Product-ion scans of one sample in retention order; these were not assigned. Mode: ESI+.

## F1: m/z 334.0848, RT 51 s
strong (>30%): 293.058 288.053 270.042
medium (5-30%): 311.069 158.974 294.063 252.031 334.085 289.057 176.985
weak (<5%): 271.046 257.081

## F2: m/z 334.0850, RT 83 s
strong (>30%): 293.058 288.053 270.042
medium (5-30%): 311.069 158.974 294.064 252.031 271.045 289.056 176.985 334.085
weak (<5%): 224.037 312.074

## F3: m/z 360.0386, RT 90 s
strong (>30%): 360.038
medium (5-30%): 257.089 58.065
weak (<5%): 74.097 272.081 116.107 214.107 95.086 109.101 319.195 151.073 57.070 81.070

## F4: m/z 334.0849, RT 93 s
strong (>30%): 293.058 288.053 270.042
medium (5-30%): 311.069 158.974 294.064 252.031 289.056 176.985 334.085 271.046
weak (<5%): 299.035 287.034 224.037

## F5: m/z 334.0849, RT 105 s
strong (>30%): 293.058 288.053 270.042
medium (5-30%): 311.069 158.974 294.063 252.031 289.057 334.085 271.045 176.984
weak (<5%): 287.033 299.035 312.074

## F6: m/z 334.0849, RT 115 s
strong (>30%): 288.053 293.058 270.043
medium (5-30%): 311.069 158.974 252.031 294.064 289.057 271.046
weak (<5%): 176.985 334.085 224.037 312.074

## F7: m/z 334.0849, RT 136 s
strong (>30%): 293.058 288.053 270.042
medium (5-30%): 311.069 158.974 252.031 294.063 289.056 334.085 176.985 271.045
weak (<5%): 224.037 312.073

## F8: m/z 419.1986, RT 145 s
strong (>30%): 249.107 205.081
medium (5-30%): 237.107 161.055
weak (<5%): 250.110 193.081

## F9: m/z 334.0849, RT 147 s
strong (>30%): 293.058 288.053 270.042
medium (5-30%): 311.069 158.974 334.086 252.031 294.064 289.058 176.985 271.047
weak (<5%): 257.081 268.996 224.037

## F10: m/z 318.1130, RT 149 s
strong (>30%): 272.081 290.091
medium (5-30%): 254.070 295.096 102.091 273.086
weak (<5%): 301.142 236.060 103.095 291.094 207.065 257.154 229.075 95.049

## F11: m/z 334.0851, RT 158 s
strong (>30%): 293.058 288.053 270.042
medium (5-30%): 311.069 269.011 334.086 158.974 294.063 252.031 270.015 289.056 176.985 287.023
weak (<5%): 271.046

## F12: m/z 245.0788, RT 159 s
strong (>30%): 86.097
medium (5-30%): 245.079 186.058 200.074 228.069
weak (<5%): 132.102 217.086 128.107

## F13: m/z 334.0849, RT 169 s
strong (>30%): 293.058 288.053 270.042
medium (5-30%): 311.069 265.038 247.028 334.087 158.974 283.049 294.064 252.031 289.056 215.031
weak (<5%): 176.984

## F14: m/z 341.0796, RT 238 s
strong (>30%): 220.974 243.990
medium (5-30%): 202.964 201.089 230.970 189.055
weak (<5%): 221.978 244.994 144.982

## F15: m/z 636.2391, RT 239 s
strong (>30%): 636.239 457.145
medium (5-30%): 439.134 278.050 458.147 442.085 456.150
weak (<5%): 180.102 124.039 472.132 440.137 138.091 362.072 471.126

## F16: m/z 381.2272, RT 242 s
strong (>30%): 363.217 345.206 145.101 123.044 187.148 327.195 121.101 154.050 147.117 119.086 205.159 95.086 81.070 221.116

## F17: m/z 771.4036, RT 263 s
strong (>30%): 437.216
medium (5-30%): 438.219 196.094 357.178 401.195

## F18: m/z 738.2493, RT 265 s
strong (>30%): 541.140 443.066
medium (5-30%): 542.143 387.003 448.129 196.094 392.067 357.178 362.045 444.069 81.070 167.034 195.029 334.013

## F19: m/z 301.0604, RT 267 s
strong (>30%): 259.060 301.064
medium (5-30%): 260.064
weak (<5%): 286.047 189.102 58.066 132.081

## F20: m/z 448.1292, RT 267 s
strong (>30%): 259.060 392.066 448.129 333.028
medium (5-30%): 336.004 260.064 393.069 351.038 345.017 334.032 356.044 315.017 185.056 430.222

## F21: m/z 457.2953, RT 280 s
strong (>30%): 457.300 239.143 281.154 113.060 237.128
medium (5-30%): 299.164 283.169 439.285 95.086 97.065 263.143 173.096 95.049 81.070

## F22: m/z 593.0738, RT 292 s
strong (>30%): 289.071 288.063
medium (5-30%): 305.011 249.022 290.074 307.027 319.027 306.018
weak (<5%): 217.050 575.061 271.060 259.062 273.076 243.065

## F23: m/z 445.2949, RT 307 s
strong (>30%): 409.274 427.284 445.301 267.174 427.059 390.072 285.185
medium (5-30%): 391.263 85.065 113.060 313.216 410.277 95.086 428.288

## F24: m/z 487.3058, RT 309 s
strong (>30%): 409.274 313.216 487.310 341.211
medium (5-30%): 390.072 219.174 469.299 391.263 273.076 427.284 446.134 410.277 295.205 203.143

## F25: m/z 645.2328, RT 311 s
strong (>30%): 448.129 392.067
medium (5-30%): 336.004 449.133 393.069 345.016
weak (<5%): 374.056 350.055 278.982

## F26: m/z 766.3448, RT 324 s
strong (>30%): 385.198
medium (5-30%): 245.151 386.202 163.037
weak (<5%): 383.157 384.159 246.155

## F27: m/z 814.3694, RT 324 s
strong (>30%): 382.155 249.066
medium (5-30%): 383.156 134.097
weak (<5%): 250.070 234.079 291.100

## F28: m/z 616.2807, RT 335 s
strong (>30%): 419.176
medium (5-30%): 420.179
weak (<5%): 363.113

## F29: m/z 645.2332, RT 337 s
strong (>30%): 448.129 392.066
medium (5-30%): 336.004 449.132 393.069 345.017 316.285
weak (<5%): 374.056 60.045 350.056 334.995 419.089

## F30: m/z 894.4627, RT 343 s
strong (>30%): 316.284
medium (5-30%): 298.274 280.264 317.288
weak (<5%): 95.086 437.193 81.070

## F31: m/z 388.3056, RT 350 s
strong (>30%): 132.066 388.308 86.060
medium (5-30%): 88.076 370.295 342.206 102.055 95.086 58.065 90.055 81.070 173.133 324.290 342.300

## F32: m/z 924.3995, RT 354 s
strong (>30%): 318.300
medium (5-30%): 300.290 282.279 319.303
weak (<5%): 270.279 264.268 252.269 95.086 283.283 301.293

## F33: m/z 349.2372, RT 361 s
strong (>30%): 109.101 331.226 95.086 81.070 69.070 135.117 141.055 123.044 313.216 107.086 121.101 95.049 221.117 93.070

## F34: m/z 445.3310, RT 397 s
strong (>30%): 69.070 445.337 83.086
medium (5-30%): 95.086 81.070 57.070 427.330 317.247 109.101 125.133 107.086 133.101 285.186 119.086

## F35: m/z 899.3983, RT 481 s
strong (>30%): 609.261 680.311 465.132 412.157
medium (5-30%): 637.293 610.264 681.314 438.145 899.387 466.135 184.073 440.189 364.071 421.142

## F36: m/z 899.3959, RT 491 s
strong (>30%): 609.261 680.311 465.132 412.157
medium (5-30%): 637.293 438.144 681.314 610.264 899.388 421.142 440.190 466.134 364.072 485.222

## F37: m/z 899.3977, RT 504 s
strong (>30%): 609.261 465.132 680.311 412.157
medium (5-30%): 637.293 610.265 681.313 438.144 899.393 421.142 440.189 466.135 364.072 442.204

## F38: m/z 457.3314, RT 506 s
strong (>30%): 81.070 95.086 109.101 69.070 457.334 127.075 149.133 139.075 439.321 121.065 135.117 85.065 123.117 121.101

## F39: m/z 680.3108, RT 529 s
strong (>30%): 465.132 609.261 680.311 412.157
medium (5-30%): 637.293 610.264 438.144 421.142 440.189 466.134 364.072 447.120 483.207 448.128

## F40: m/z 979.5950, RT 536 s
strong (>30%): 979.595 699.354 537.303
medium (5-30%): 306.279 700.358 365.105 817.542 538.307
weak (<5%): 421.131 347.094 575.503 259.079 203.053 307.282

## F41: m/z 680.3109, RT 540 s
strong (>30%): 465.132 609.261 412.157 680.310
medium (5-30%): 637.293 438.145 610.265 364.072 421.142 447.119 440.189 466.134 442.204 336.077

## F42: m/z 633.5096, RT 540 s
strong (>30%): 81.070 95.086 277.216 633.516 67.054 69.070 339.289 109.101 83.086 121.101 615.498 93.070 135.117 351.253

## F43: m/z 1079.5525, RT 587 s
strong (>30%): 609.261 680.311 465.132 412.157 681.315
medium (5-30%): 637.294 438.145 610.265 184.073 483.207 421.142 466.137 662.301 882.449

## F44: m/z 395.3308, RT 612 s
strong (>30%): 69.070 395.328 83.086
medium (5-30%): 269.187 57.070 182.118 251.179 81.070 337.289 97.065 213.164 95.086 253.196 125.133

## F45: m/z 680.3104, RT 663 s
strong (>30%): 465.132 609.261 412.157
medium (5-30%): 680.310 637.291 438.144 466.134 421.142 610.265 440.189 447.120 364.071 336.077 270.043

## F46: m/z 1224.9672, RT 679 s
strong (>30%): 306.279 495.266 439.203
medium (5-30%): 551.329 324.290 607.391 383.140 663.453 496.269 282.279 307.285
weak (<5%): 552.332 440.206 327.077

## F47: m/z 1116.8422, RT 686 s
strong (>30%): 919.735 1116.840 220.094 920.738
medium (5-30%): 639.495 319.224 637.480 321.240 81.069 918.726 95.086 640.497
weak (<5%): 638.479 109.101

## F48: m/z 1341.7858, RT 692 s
strong (>30%): 484.215 412.157 912.494 502.225 841.443 501.218 525.241 430.168 894.484
medium (5-30%): 869.476 823.433 769.387 483.207 697.313

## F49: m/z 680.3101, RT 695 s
strong (>30%): 465.132 609.261 412.157
medium (5-30%): 495.266 680.310 466.135 421.140 637.291 438.146 439.204 336.076 364.070 610.266 440.188

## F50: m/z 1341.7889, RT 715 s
strong (>30%): 912.494 484.215 841.443 501.218 412.157 894.483 502.225 525.242
medium (5-30%): 430.168 869.475 913.497 823.434 483.207 769.386

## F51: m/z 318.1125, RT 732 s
strong (>30%): 272.081 295.096
medium (5-30%): 290.091 254.069 318.114 277.086 272.855
weak (<5%): 313.107 273.084 236.058 60.045 296.100 301.143 295.870

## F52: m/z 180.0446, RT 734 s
strong (>30%): 56.965 116.972 97.991 139.988 113.964 111.968
medium (5-30%): 116.002 57.070 157.057 131.974 120.044 129.979 148.052 157.974

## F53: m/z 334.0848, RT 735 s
strong (>30%): 293.058 270.042 288.053 334.085
medium (5-30%): 311.069 158.974 294.061 252.031
weak (<5%): 289.056 271.045 176.984 287.056 181.990

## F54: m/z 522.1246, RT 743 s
strong (>30%): 335.167
medium (5-30%): 333.150 376.193 336.170 499.109 481.097 522.124 331.135 375.756
weak (<5%): 453.731 255.067 351.160 334.156 353.174

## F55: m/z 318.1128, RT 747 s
strong (>30%): 272.081 272.855 244.860 254.844
medium (5-30%): 253.881 290.091 276.897 295.096 295.868 197.891 254.070 215.901 277.859 278.050

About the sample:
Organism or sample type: Alternaria
MS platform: Q Exactive
This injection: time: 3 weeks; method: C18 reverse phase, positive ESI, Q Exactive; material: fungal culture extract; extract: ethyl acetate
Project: Chemical and Genetic Fungal Diversity
Tags: LCMS, ALTERNARIA
